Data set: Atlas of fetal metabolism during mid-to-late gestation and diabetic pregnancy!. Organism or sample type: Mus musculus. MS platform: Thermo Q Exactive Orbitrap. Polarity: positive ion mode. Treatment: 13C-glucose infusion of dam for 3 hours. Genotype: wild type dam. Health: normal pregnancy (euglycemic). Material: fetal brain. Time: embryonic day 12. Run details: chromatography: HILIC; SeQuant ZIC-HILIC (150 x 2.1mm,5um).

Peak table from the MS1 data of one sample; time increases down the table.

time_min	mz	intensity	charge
18.87	608.749	2.6e4	-
18.87	160.906	2.4e4	-
18.87	160.847	2.2e4	-
18.87	446.792	2.1e4	-
18.87	98.926	2.1e4	-
18.87	124.943	2.0e4	-
18.87	582.706	1.3e4	-
18.87	928.599	1.2e4	-
18.87	508.793	1.2e4	-
18.87	546.748	1.2e4	-
18.87	682.661	1.2e4	-
18.87	708.705	1.2e4	-
18.87	566.732	1.0e4	-
18.87	726.681	1.0e4	-
18.87	160.887	1.0e4	-
18.87	808.659	9.8e3	-
18.87	882.571	9.7e3	-
18.87	695.682	9.3e3	-
18.87	675.705	9.2e3	-
18.87	764.635	9.2e3	-
18.87	138.055	8.3e3	-
18.87	603.714	8.2e3	-
18.93	218.865	1.8e5	-
18.93	422.813	9.8e4	-
18.93	262.855	9.4e4	-
18.93	79.990	8.9e4	-
18.93	398.768	7.5e4	-
18.93	324.854	5.5e4	-
18.93	354.778	5.4e4	-
18.93	462.766	4.3e4	-
18.93	176.883	4.0e4	-
18.93	506.795	3.9e4	-
18.93	176.847	3.5e4	-
18.93	524.767	3.3e4	-
18.93	176.813	2.9e4	-
18.93	94.940	2.9e4	-
18.93	164.897	2.9e4	-
18.93	94.954	2.5e4	-
18.93	94.933	2.4e4	-
18.93	176.936	2.3e4	-
18.93	176.865	2.1e4	-
18.93	94.932	1.8e4	-
18.93	482.751	1.8e4	-
18.93	724.679	1.7e4	-
18.93	245.978	1.7e4	-
18.93	94.918	1.5e4	-
18.93	944.575	1.5e4	-
18.93	782.617	1.5e4	-
18.93	81.988	1.4e4	-
18.93	340.803	1.4e4	-
18.93	626.723	1.4e4	-
18.93	302.808	1.4e4	-
18.93	698.635	1.2e4	-
18.93	598.680	1.2e4	-
18.93	198.898	1.1e4	-
18.93	318.782	1.1e4	-
18.93	703.670	1.1e4	-
18.93	220.863	1.0e4	-
18.93	180.877	9.5e3	-
18.93	350.006	9.2e3	-
18.93	351.130	9.2e3	-
18.93	826.635	8.6e3	-
18.93	94.934	7.6e3	-
18.99	238.875	2.2e5	-
18.99	438.786	1.4e5	-
18.99	288.006	1.4e5	1
18.99	243.980	1.3e5	-
18.99	300.810	1.2e5	-
18.99	460.768	1.2e5	-
18.99	180.871	1.1e5	-
18.99	234.839	1.0e5	-
18.99	622.724	1.0e5	1
18.99	476.742	9.0e4	-
18.99	378.784	8.9e4	-
18.99	316.784	8.1e4	-
18.99	522.769	8.0e4	-
18.99	198.922	7.7e4	-
18.99	277.094	7.1e4	1
18.99	638.698	7.0e4	-
18.99	660.680	5.5e4	1
18.99	240.873	4.9e4	-
18.99	440.784	4.9e4	-
18.99	414.742	4.5e4	-
18.99	560.724	4.1e4	-
18.99	478.741	4.1e4	-
18.99	640.696	4.1e4	1
18.99	540.741	3.4e4	-
18.99	172.919	3.2e4	-
18.99	722.679	3.1e4	-
18.99	424.810	3.0e4	-
18.99	160.922	2.8e4	-
18.99	400.766	2.7e4	-
18.99	421.172	2.7e4	-
18.99	370.753	2.6e4	-
18.99	222.901	2.5e4	-
18.99	576.698	2.5e4	-
18.99	280.827	2.0e4	-
18.99	822.636	2.0e4	-
18.99	356.776	1.9e4	-
18.99	844.618	1.9e4	1
18.99	562.722	1.8e4	-
18.99	678.652	1.6e4	-
18.99	420.750	1.6e4	-
18.99	824.635	1.6e4	-
18.99	838.610	1.5e4	-
18.99	498.724	1.5e4	-
18.99	692.680	1.5e4	-
18.99	578.696	1.4e4	-
18.99	273.072	1.4e4	-
18.99	436.723	1.3e4	-
18.99	372.750	1.3e4	-
18.99	946.572	1.2e4	-
18.99	178.902	1.1e4	-
18.99	633.715	1.1e4	-
18.99	351.098	1.0e4	-
18.99	652.692	1.0e4	-
18.99	800.588	9.8e3	-
18.99	784.614	9.5e3	-
18.99	702.669	8.9e3	-
18.99	664.678	8.9e3	-
18.99	81.017	7.4e3	-
18.99	710.657	6.6e3	-
19.04	538.742	7.3e4	-
19.04	232.040	5.3e4	-
19.04	760.636	3.3e4	1
19.04	94.905	3.0e4	-
19.04	738.653	2.7e4	-
19.04	176.939	2.4e4	-
19.04	416.740	1.7e4	-
19.04	160.956	1.6e4	-
19.04	742.656	1.5e4	-
19.04	776.609	1.4e4	-
19.04	691.680	1.4e4	-
19.04	380.782	1.3e4	-
19.04	610.701	1.3e4	-
19.04	876.566	1.2e4	-
19.04	200.920	1.2e4	-
19.04	700.665	1.1e4	-
19.04	734.670	1.1e4	-
19.04	840.610	1.1e4	-
19.04	611.701	1.1e4	-
19.04	792.634	1.0e4	-
19.04	683.693	1.0e4	-
19.04	669.666	9.8e3	-
19.04	684.692	9.1e3	-
19.04	752.647	9.1e3	-
19.04	650.688	8.9e3	-
19.04	602.715	8.3e3	-
19.04	139.977	7.9e3	-
19.10	137.980	3.7e4	-
19.10	860.592	2.0e4	1
19.10	94.955	1.9e4	-
19.10	176.842	1.4e4	-
19.10	740.652	1.4e4	-
19.10	798.591	1.2e4	-
19.10	711.656	9.3e3	-
19.10	250.093	9.2e3	-
19.10	129.091	8.8e3	-
19.10	753.647	8.7e3	-
19.10	112.931	8.7e3	-
19.10	649.689	8.7e3	-
19.10	878.564	8.3e3	-
19.16	176.884	2.4e4	-
19.16	153.957	2.0e4	-
19.16	157.979	1.2e4	-
19.16	619.688	9.4e3	-
19.16	591.724	7.1e3	-
19.16	898.548	7.0e3	-
19.33	599.710	7.1e3	-
19.39	250.039	1.0e4	-
19.39	600.709	9.1e3	-
19.39	181.122	5.6e3	-
19.45	618.688	6.8e3	-
19.51	676.654	2.4e4	-
19.51	778.608	1.0e4	-
19.51	719.643	6.3e3	-
19.56	198.006	6.5e3	-
19.56	100.039	5.6e3	-
19.62	336.809	2.2e4	-
19.62	372.777	1.7e4	-
19.62	500.700	7.4e3	-
19.62	228.885	6.5e3	-
19.62	124.041	5.0e3	-
19.68	418.754	1.2e4	-
19.68	536.667	1.0e4	-
19.68	538.665	6.1e3	-
19.68	376.801	6.1e3	-
19.68	280.843	5.7e3	-
19.68	334.787	5.0e3	-
19.68	189.122	4.5e3	-
19.73	254.864	2.9e4	-
19.73	454.722	1.2e4	-
19.73	387.962	8.2e3	-
19.73	374.774	6.9e3	-
19.73	456.719	6.9e3	-
19.73	252.840	6.0e3	-
19.79	234.864	2.7e4	-
19.79	250.842	2.6e4	-
19.79	290.831	1.9e4	-
19.79	356.802	1.8e4	-
19.79	212.851	1.4e4	-
19.79	332.787	1.3e4	-
19.79	438.749	1.3e4	-
19.79	236.863	1.2e4	-
19.79	520.692	1.1e4	-
19.79	292.829	9.2e3	-
19.79	402.781	7.1e3	-
19.79	256.862	6.4e3	-
19.79	440.746	6.2e3	-
19.79	178.099	5.4e3	-
19.79	135.080	5.1e3	-
19.79	207.072	4.7e3	-
19.85	316.814	1.7e4	-
19.85	320.835	1.5e4	-
19.85	590.777	1.0e4	-
19.85	332.840	9.2e3	-
19.85	154.917	8.8e3	-
19.85	358.800	7.2e3	-
19.85	235.902	6.4e3	-
19.85	234.833	5.9e3	-
19.85	628.732	5.8e3	-
19.91	152.920	3.2e4	-
19.91	194.876	2.8e4	-
19.91	238.890	2.6e4	-
19.91	274.857	2.6e4	-
19.91	174.895	1.4e4	-
19.91	422.774	1.1e4	-
19.91	250.896	1.0e4	-
19.91	366.820	9.4e3	-
19.91	212.911	8.1e3	-
19.91	276.855	7.6e3	-
19.91	304.862	6.2e3	-
19.91	342.826	5.8e3	-
19.91	360.828	5.7e3	-
19.91	294.885	5.5e3	-
19.91	236.112	5.0e3	-
19.97	218.891	4.1e4	1
19.97	258.883	2.4e4	-
19.97	196.878	1.5e4	-
19.97	244.883	9.6e3	-
19.97	316.867	8.4e3	-
19.97	428.821	8.2e3	-
19.97	371.988	7.5e3	-
19.97	212.940	7.4e3	-
19.97	516.841	7.0e3	-
19.97	372.862	5.1e3	-
20.03	209.068	7.4e4	1
20.03	156.945	2.8e4	-
20.03	266.865	2.7e4	-
20.03	142.026	2.5e4	-
20.03	234.869	2.4e4	-
20.03	158.922	1.4e4	-
20.03	300.840	1.4e4	-
20.03	219.929	1.3e4	-
20.03	328.865	1.1e4	-
20.03	394.844	9.8e3	-
20.03	200.935	9.5e3	-
20.03	244.924	8.6e3	-
20.03	152.923	7.0e3	-
20.03	218.042	6.8e3	-
20.03	182.948	6.1e3	-
20.03	139.075	5.4e3	-
20.03	215.969	5.3e3	-
20.03	322.902	5.1e3	-
20.08	184.919	5.9e4	-
20.08	202.917	4.0e4	-
20.08	136.946	2.9e4	-
20.08	272.032	2.5e4	-
20.08	178.902	2.5e4	-
20.08	222.916	1.8e4	-
20.08	146.925	1.7e4	-
20.08	289.933	1.3e4	-
20.08	211.956	1.2e4	-
20.08	212.111	1.2e4	-
20.08	234.922	1.1e4	-
20.08	228.006	1.0e4	-
20.08	124.041	9.3e3	-
20.08	266.906	9.2e3	-
20.08	235.956	8.9e3	-
20.08	278.912	8.3e3	-
20.08	356.014	6.7e3	-
20.08	196.937	6.6e3	-
20.08	500.868	6.6e3	-
20.08	312.024	6.3e3	-
20.08	228.909	6.0e3	-
20.08	461.137	5.9e3	-
20.08	276.885	5.1e3	-
20.08	161.092	4.9e3	-
20.14	218.895	2.8e4	-
20.14	242.909	2.0e4	-
20.14	250.891	1.4e4	-
20.14	180.904	1.3e4	-
20.14	312.899	1.2e4	-
20.14	284.866	1.2e4	-
20.14	290.917	6.7e3	-
20.14	183.137	5.1e3	-
20.14	274.901	4.9e3	-
20.20	356.888	1.1e4	-
20.20	308.881	9.7e3	-
20.20	124.040	8.8e3	-
20.20	204.915	7.9e3	-
20.20	312.891	7.8e3	-
20.20	438.837	6.0e3	-
20.20	390.875	5.1e3	-
20.26	378.871	9.5e3	-
20.26	334.872	5.1e3	-
20.26	299.257	4.8e3	-
20.26	141.065	4.7e3	-
20.32	212.073	1.7e4	-
20.32	212.122	8.7e3	-
20.32	288.252	4.8e3	-
20.38	175.118	6.9e3	-
20.38	144.043	5.8e3	-
20.38	147.112	5.4e3	-
20.38	536.163	4.7e3	-
20.43	296.917	5.6e3	-
20.43	187.144	4.9e3	-
20.49	120.023	1.5e4	-
20.49	212.117	1.4e4	-
20.49	180.963	9.3e3	-
20.49	122.970	6.2e3	-
20.49	240.170	5.2e3	-
20.49	280.262	4.8e3	-
20.55	142.948	2.7e4	-
20.55	212.078	1.3e4	-
20.55	274.935	5.1e3	-
20.61	219.982	3.7e4	-
20.61	140.971	3.7e4	-
20.61	164.930	1.7e4	-
20.61	147.076	6.2e3	-
20.61	284.919	4.9e3	-
20.61	178.986	4.7e3	-
20.61	328.909	4.6e3	-
20.66	143.039	1.2e5	-
20.66	212.060	4.3e4	-
20.66	212.136	2.1e4	-
20.66	212.050	1.6e4	-
20.66	228.950	1.4e4	-
20.66	264.933	7.5e3	-
20.66	422.862	6.0e3	-
20.66	224.941	5.7e3	-
20.66	201.148	5.6e3	-
20.73	250.932	7.8e3	-
20.73	200.950	6.7e3	-
20.73	154.990	4.7e3	-
20.78	212.127	4.7e4	-
20.78	218.948	2.4e4	-
20.78	340.914	1.6e4	-
20.78	124.041	1.1e4	-
20.78	262.937	9.5e3	-
20.78	484.893	7.5e3	-
20.78	384.904	5.6e3	-
20.78	151.086	4.8e3	-
20.78	118.082	4.3e3	-
20.84	212.174	3.0e4	-
20.84	212.010	2.9e4	-
20.84	206.943	1.3e4	-
20.84	359.921	9.6e3	-
20.84	306.927	7.3e3	-
20.84	112.076	5.4e3	-
20.90	382.199	8.3e3	-
20.90	406.886	7.6e3	-
20.96	184.961	1.0e4	-
20.96	208.154	4.7e3	-
20.96	255.231	4.6e3	-
21.01	212.177	4.2e4	-
21.01	254.063	6.8e3	-
21.01	206.102	6.1e3	-
21.01	152.070	5.5e3	-
21.01	196.125	5.2e3	-
21.01	116.107	4.7e3	-
21.01	150.026	4.6e3	-
21.07	212.077	1.2e4	-
21.07	278.927	6.7e3	-
21.07	242.998	5.1e3	-
21.07	139.075	4.8e3	-
21.13	362.896	1.0e4	-
21.19	195.982	3.7e4	-
21.19	212.130	3.6e4	-
21.19	321.911	7.2e3	-
21.19	239.931	6.0e3	-
21.19	127.075	5.8e3	-
21.24	212.103	4.0e4	-
21.24	212.120	1.2e4	-
21.24	188.941	8.2e3	-
21.24	162.070	7.2e3	-
21.24	115.095	6.4e3	-
21.24	141.065	5.5e3	-
21.24	256.982	4.6e3	-
21.24	288.195	4.5e3	-
21.24	223.979	4.1e3	-
21.30	212.062	4.0e4	-
21.30	223.953	8.8e3	-
21.30	276.053	5.4e3	-
21.30	253.966	4.8e3	-
21.42	163.032	2.0e4	-
21.42	277.956	7.6e3	-
21.42	271.089	7.2e3	-
21.42	106.972	6.0e3	-
21.42	437.896	5.7e3	-
